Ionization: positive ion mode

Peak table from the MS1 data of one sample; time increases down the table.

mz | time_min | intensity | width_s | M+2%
715.651 | 17.77 | 4.1e1 | 5 | -
529.441 | 17.77 | 3.9e1 | 3 | -
742.704 | 17.77 | 3.8e1 | 5 | -
129.986 | 17.77 | 3.3e1 | 13 | -
495.468 | 17.77 | 2.5e1 | 3 | -
338.341 | 17.77 | 2.4e1 | 4 | -
490.430 | 17.77 | 2.2e1 | 3 | -
567.889 | 17.77 | 2.0e1 | 4 | -
670.612 | 17.77 | 7.6e1 | 14 | -
673.633 | 17.77 | 7.2e1 | 5 | -
512.509 | 17.77 | 6.4e1 | 14 | -
520.470 | 17.77 | 5.7e1 | 5 | -
584.586 | 17.77 | 5.6e1 | 3 | -
694.469 | 17.77 | 3.6e1 | 5 | -
480.444 | 17.77 | 3.4e1 | 4 | -
741.665 | 17.77 | 2.7e1 | 4 | -
447.900 | 17.77 | 2.4e1 | 9 | -
326.869 | 17.77 | 2.0e1 | 2 | -
463.385 | 17.77 | 1.8e1 | 5 | -
737.683 | 17.78 | 3.7e1 | 5 | -
741.869 | 17.78 | 3.7e1 | 3 | -
522.491 | 17.79 | 7.0e1 | 3 | -
573.502 | 17.79 | 5.2e1 | 5 | -
710.651 | 17.79 | 4.7e1 | 4 | -
713.654 | 17.80 | 3.7e1 | 3 | -
121.959 | 17.82 | 6.9e1 | 2 | -
117.960 | 17.82 | 5.2e1 | 3 | -
107.962 | 17.82 | 5.2e1 | 4 | -
139.923 | 17.83 | 5.2e1 | 3 | -
109.965 | 17.83 | 3.9e1 | 3 | -
108.962 | 17.83 | 3.5e1 | 5 | -
224.993 | 17.83 | 2.9e1 | 3 | -
173.979 | 17.83 | 2.5e1 | 3 | -
313.271 | 17.83 | 2.3e1 | 2 | -
259.877 | 17.83 | 6.8e1 | 3 | -
408.787 | 17.83 | 5.4e1 | 8 | -
137.965 | 17.83 | 5.1e1 | 6 | -
268.884 | 17.83 | 4.3e1 | 2 | -
391.788 | 17.83 | 4.1e1 | 3 | -
169.977 | 17.84 | 7.4e1 | 11 | -
358.807 | 17.84 | 5.7e1 | 7 | -
430.729 | 17.84 | 2.0e1 | 5 | -
204.965 | 17.84 | 1.7e1 | 5 | -
110.519 | 17.85 | 4.3e1 | 16 | -
300.891 | 17.86 | 7.0e1 | 3 | -
447.728 | 17.88 | 2.2e1 | 4 | -
520.723 | 17.88 | 2.0e1 | 3 | -
342.806 | 17.88 | 1.6e1 | 5 | -
254.914 | 17.88 | 7.3e1 | 4 | -
156.970 | 17.88 | 5.8e1 | 3 | -
293.852 | 17.89 | 6.1e1 | 4 | -
133.926 | 17.89 | 6.0e1 | 4 | -
253.906 | 17.89 | 3.6e1 | 6 | -
277.863 | 17.89 | 2.5e1 | 6 | -
212.881 | 17.89 | 1.9e1 | 4 | -
201.974 | 17.90 | 4.3e1 | 5 | -
129.955 | 17.90 | 3.2e1 | 7 | -
398.755 | 17.90 | 2.1e1 | 4 | -
203.972 | 17.90 | 1.8e1 | 2 | -
542.677 | 17.90 | 1.3e1 | 3 | -
160.966 | 17.91 | 2.8e1 | 3 | -
153.993 | 17.91 | 1.7e1 | 5 | -
112.958 | 17.92 | 7.1e1 | 18 | -
259.884 | 17.92 | 6.0e1 | 4 | -
156.964 | 17.92 | 5.1e1 | 4 | -
363.787 | 17.92 | 3.6e1 | 11 | -
109.018 | 17.92 | 2.1e1 | 12 | -
171.992 | 17.93 | 6.0e1 | 16 | -
259.879 | 17.93 | 5.3e1 | 4 | -
408.778 | 17.93 | 5.2e1 | 9 | -
163.990 | 17.93 | 3.3e1 | 5 | -
276.885 | 17.93 | 3.0e1 | 5 | -
138.995 | 17.93 | 2.6e1 | 4 | -
180.986 | 17.93 | 2.2e1 | 6 | -
105.956 | 17.94 | 1.3e1 | 5 | -
200.991 | 17.94 | 2.5e1 | 5 | -
445.745 | 17.95 | 1.4e1 | 4 | -
145.985 | 17.95 | 1.4e1 | 4 | -
414.742 | 17.96 | 6.1e1 | 2 | -
275.890 | 17.96 | 4.1e1 | 4 | -
145.927 | 17.96 | 3.2e1 | 3 | -
195.924 | 17.96 | 2.3e1 | 5 | -
134.475 | 17.96 | 1.9e1 | 4 | -
103.956 | 17.96 | 1.5e1 | 5 | -
305.859 | 17.97 | 5.4e1 | 5 | -
249.384 | 17.97 | 2.9e1 | 8 | -
127.454 | 17.97 | 2.1e1 | 11 | -
191.923 | 17.97 | 1.8e1 | 4 | -
582.675 | 17.97 | 1.5e1 | 3 | -
185.957 | 17.98 | 7.3e1 | 5 | -
171.988 | 17.98 | 6.4e1 | 4 | -
210.919 | 17.98 | 6.0e1 | 7 | -
139.961 | 17.98 | 5.6e1 | 3 | -
232.947 | 17.98 | 2.1e1 | 6 | -
451.791 | 17.98 | 1.7e1 | 7 | -
311.850 | 17.98 | 1.5e1 | 6 | -
173.947 | 17.98 | 1.3e1 | 4 | -
338.841 | 17.99 | 7.1e1 | 7 | -
185.916 | 17.99 | 2.4e1 | 5 | -
206.424 | 17.99 | 1.4e1 | 3 | -
126.960 | 17.99 | 2.2e1 | 2 | -
185.961 | 18.00 | 6.9e1 | 8 | -
125.468 | 18.00 | 2.8e1 | 9 | -
209.914 | 18.00 | 1.2e1 | 4 | -
146.979 | 18.01 | 3.4e1 | 4 | -
165.446 | 18.02 | 6.1e1 | 14 | -
386.833 | 18.02 | 5.3e1 | 6 | -
503.757 | 18.02 | 3.3e1 | 5 | -
133.971 | 18.02 | 2.8e1 | 9 | -
144.934 | 18.02 | 1.5e1 | 7 | -
122.963 | 18.02 | 1.3e1 | 8 | -
145.931 | 18.03 | 3.3e1 | 5 | -
140.951 | 18.03 | 1.8e1 | 5 | -
134.471 | 18.03 | 1.7e1 | 5 | -
339.838 | 18.03 | 1.4e1 | 5 | -
414.741 | 18.04 | 5.9e1 | 12 | -
185.913 | 18.04 | 2.1e1 | 5 | -
142.963 | 18.05 | 7.5e1 | 12 | -
310.847 | 18.05 | 5.3e1 | 12 | -
146.976 | 18.05 | 2.5e1 | 4 | -
112.015 | 18.05 | 2.2e1 | 9 | -
462.727 | 18.05 | 1.4e1 | 4 | -
153.953 | 18.05 | 2.7e1 | 4 | -
129.953 | 18.05 | 1.5e1 | 3 | -
199.989 | 18.05 | 1.5e1 | 3 | -
194.914 | 18.05 | 1.5e1 | 4 | -
211.925 | 18.05 | 1.5e1 | 5 | -
293.846 | 18.06 | 7.0e1 | 9 | -
115.962 | 18.06 | 3.7e1 | 6 | -
263.864 | 18.06 | 2.8e1 | 3 | -
223.908 | 18.06 | 2.7e1 | 8 | -
187.956 | 18.06 | 1.8e1 | 4 | -
134.475 | 18.06 | 1.7e1 | 8 | -
173.946 | 18.07 | 1.4e1 | 3 | -
287.886 | 18.09 | 6.8e1 | 13 | -
180.984 | 18.09 | 1.8e1 | 6 | -
174.449 | 18.09 | 1.7e1 | 8 | -
108.961 | 18.09 | 1.3e1 | 4 | -
139.966 | 18.10 | 7.5e1 | 15 | -
143.956 | 18.10 | 4.5e1 | 6 | -
241.392 | 18.10 | 1.6e1 | 4 | -
169.978 | 18.10 | 2.3e1 | 4 | -
131.929 | 18.10 | 2.2e1 | 5 | -
185.958 | 18.11 | 3.2e1 | 4 | -
115.967 | 18.12 | 4.3e1 | 16 | -
256.881 | 18.12 | 2.7e1 | 5 | -
153.940 | 18.12 | 1.7e1 | 6 | -
303.880 | 18.13 | 2.5e1 | 5 | -
137.969 | 18.13 | 2.0e1 | 5 | -
166.445 | 18.13 | 1.5e1 | 5 | -
133.970 | 18.13 | 1.5e1 | 4 | -
142.960 | 18.14 | 6.5e1 | 21 | -
338.844 | 18.14 | 4.5e1 | 4 | -
415.749 | 18.14 | 2.4e1 | 5 | -
183.986 | 18.14 | 1.3e1 | 5 | -
125.964 | 18.16 | 1.4e1 | 8 | -
210.921 | 18.16 | 2.6e1 | 4 | -
412.756 | 18.18 | 1.4e1 | 5 | -
195.914 | 18.20 | 1.4e1 | 4 | -
107.955 | 18.20 | 1.3e1 | 4 | -
293.845 | 18.21 | 4.9e1 | 8 | -
195.918 | 18.21 | 1.7e1 | 4 | -
186.957 | 18.21 | 6.1e1 | 6 | -
143.960 | 18.21 | 5.4e1 | 10 | -
363.784 | 18.21 | 2.2e1 | 6 | -
145.930 | 18.23 | 4.1e1 | 7 | -
217.859 | 18.23 | 1.2e1 | 4 | -
236.939 | 18.24 | 1.8e1 | 4 | -
153.938 | 18.24 | 1.6e1 | 6 | -
100.509 | 18.24 | 1.4e1 | 5 | -
287.890 | 18.25 | 3.0e1 | 2 | -
131.931 | 18.25 | 1.4e1 | 5 | -
408.787 | 18.27 | 3.1e1 | 5 | -
110.014 | 18.27 | 2.4e1 | 5 | -
144.986 | 18.28 | 1.5e1 | 4 | -
156.970 | 18.29 | 2.1e1 | 9 | -
126.971 | 18.29 | 1.3e1 | 3 | -
135.945 | 18.30 | 1.3e1 | 5 | -
107.957 | 18.30 | 1.3e1 | 4 | -
385.822 | 18.32 | 1.9e1 | 4 | -
117.933 | 18.34 | 3.0e1 | 12 | -
334.874 | 18.34 | 1.3e1 | 6 | -
139.962 | 18.35 | 4.4e1 | 9 | -
338.839 | 18.35 | 3.4e1 | 12 | -
234.941 | 18.35 | 2.7e1 | 6 | -
131.967 | 18.35 | 1.1e1 | 3 | -
143.957 | 18.36 | 3.7e1 | 5 | -
305.881 | 18.36 | 1.2e1 | 5 | -
144.974 | 18.37 | 1.2e1 | 3 | -
276.890 | 18.38 | 1.2e1 | 5 | -
195.917 | 18.38 | 1.4e1 | 2 | -
193.916 | 18.40 | 5.0e1 | 4 | -
259.885 | 18.40 | 1.8e1 | 3 | -
159.970 | 18.43 | 3.4e1 | 5 | -
145.926 | 18.43 | 3.2e1 | 4 | -
263.867 | 18.45 | 2.5e1 | 4 | -
310.849 | 18.45 | 1.6e1 | 3 | -
107.947 | 18.45 | 1.5e1 | 6 | -
114.968 | 18.46 | 2.7e1 | 3 | -
111.967 | 18.46 | 1.7e1 | 4 | -
117.935 | 18.47 | 3.3e1 | 6 | -
186.955 | 18.48 | 4.0e1 | 4 | -
234.945 | 18.49 | 1.7e1 | 3 | -
107.950 | 18.52 | 2.4e1 | 11 | -
259.885 | 18.52 | 1.4e1 | 3 | -
128.951 | 18.53 | 5.0e1 | 26 | -
100.932 | 18.53 | 2.3e1 | 9 | -
186.954 | 18.55 | 3.7e1 | 4 | -
195.919 | 18.56 | 1.3e1 | 3 | -
118.942 | 18.57 | 5.7e1 | 5 | -
142.963 | 18.58 | 3.5e1 | 6 | -
338.846 | 18.58 | 2.5e1 | 6 | -
114.964 | 18.60 | 2.2e1 | 8 | -
258.882 | 18.64 | 2.9e1 | 3 | -
159.970 | 18.64 | 2.6e1 | 7 | -
146.938 | 18.64 | 2.1e1 | 4 | -
310.848 | 18.64 | 1.3e1 | 8 | -
262.856 | 18.64 | 1.2e1 | 5 | -
145.929 | 18.65 | 4.0e1 | 14 | -
135.945 | 18.65 | 3.5e1 | 29 | -
117.937 | 18.66 | 4.0e1 | 11 | -
139.965 | 18.66 | 2.6e1 | 4 | -
118.941 | 18.67 | 6.9e1 | 12 | -
117.933 | 18.67 | 4.3e1 | 9 | -
112.955 | 18.68 | 1.4e1 | 6 | -
258.887 | 18.69 | 4.1e1 | 5 | -
114.963 | 18.70 | 1.6e1 | 6 | -
146.936 | 18.72 | 2.3e1 | 4 | -
107.952 | 18.74 | 2.0e1 | 6 | -
139.961 | 18.75 | 2.3e1 | 11 | -
114.969 | 18.75 | 1.4e1 | 8 | -
258.882 | 18.76 | 3.1e1 | 6 | -
246.861 | 18.76 | 2.0e1 | 6 | -
143.961 | 18.78 | 3.4e1 | 5 | -
107.948 | 18.78 | 1.6e1 | 9 | -
193.923 | 18.81 | 1.8e1 | 3 | -
182.968 | 18.86 | 1.7e1 | 5 | -
117.933 | 18.87 | 3.4e1 | 3 | -
143.957 | 18.87 | 3.4e1 | 14 | -
159.965 | 18.87 | 2.0e1 | 7 | -
193.913 | 18.89 | 1.5e1 | 5 | -
146.935 | 18.91 | 2.5e1 | 15 | -
142.963 | 18.91 | 1.9e1 | 10 | -
128.951 | 18.92 | 3.4e1 | 3 | -
143.956 | 18.93 | 2.9e1 | 4 | -
100.929 | 18.98 | 1.7e1 | 5 | -
145.931 | 18.99 | 4.6e1 | 13 | -
135.945 | 18.99 | 3.5e1 | 10 | -
114.963 | 19.00 | 1.4e1 | 3 | -
263.857 | 19.00 | 1.3e1 | 5 | -
158.958 | 19.01 | 6.9e1 | 12 | -
193.914 | 19.03 | 1.4e1 | 4 | -
128.948 | 19.04 | 3.6e1 | 10 | -
146.940 | 19.06 | 2.4e1 | 10 | -
235.865 | 19.06 | 1.2e1 | 4 | -
117.935 | 19.07 | 4.8e1 | 15 | -
143.956 | 19.09 | 2.9e1 | 5 | -
139.967 | 19.09 | 1.7e1 | 5 | -
107.952 | 19.13 | 2.4e1 | 7 | -
142.964 | 19.13 | 1.7e1 | 3 | -
258.888 | 19.13 | 1.2e1 | 4 | -
145.933 | 19.15 | 4.6e1 | 6 | -
130.965 | 19.15 | 3.9e1 | 18 | -
135.943 | 19.16 | 3.9e1 | 18 | -
159.970 | 19.18 | 1.3e1 | 8 | -
100.928 | 19.20 | 1.7e1 | 4 | -
262.856 | 19.20 | 1.2e1 | 4 | -
163.939 | 19.21 | 1.8e1 | 7 | -
107.949 | 19.22 | 2.1e1 | 12 | -
100.933 | 19.22 | 1.7e1 | 13 | -
135.946 | 19.24 | 3.8e1 | 6 | -
186.957 | 19.25 | 2.4e1 | 6 | -
143.961 | 19.27 | 2.5e1 | 16 | -
143.958 | 19.30 | 2.5e1 | 5 | -
145.927 | 19.32 | 4.9e1 | 2 | -
139.962 | 19.32 | 1.6e1 | 10 | -
163.934 | 19.33 | 1.9e1 | 5 | -
128.953 | 19.39 | 4.6e1 | 6 | -
146.935 | 19.39 | 2.3e1 | 13 | -
186.957 | 19.44 | 2.0e1 | 4 | -
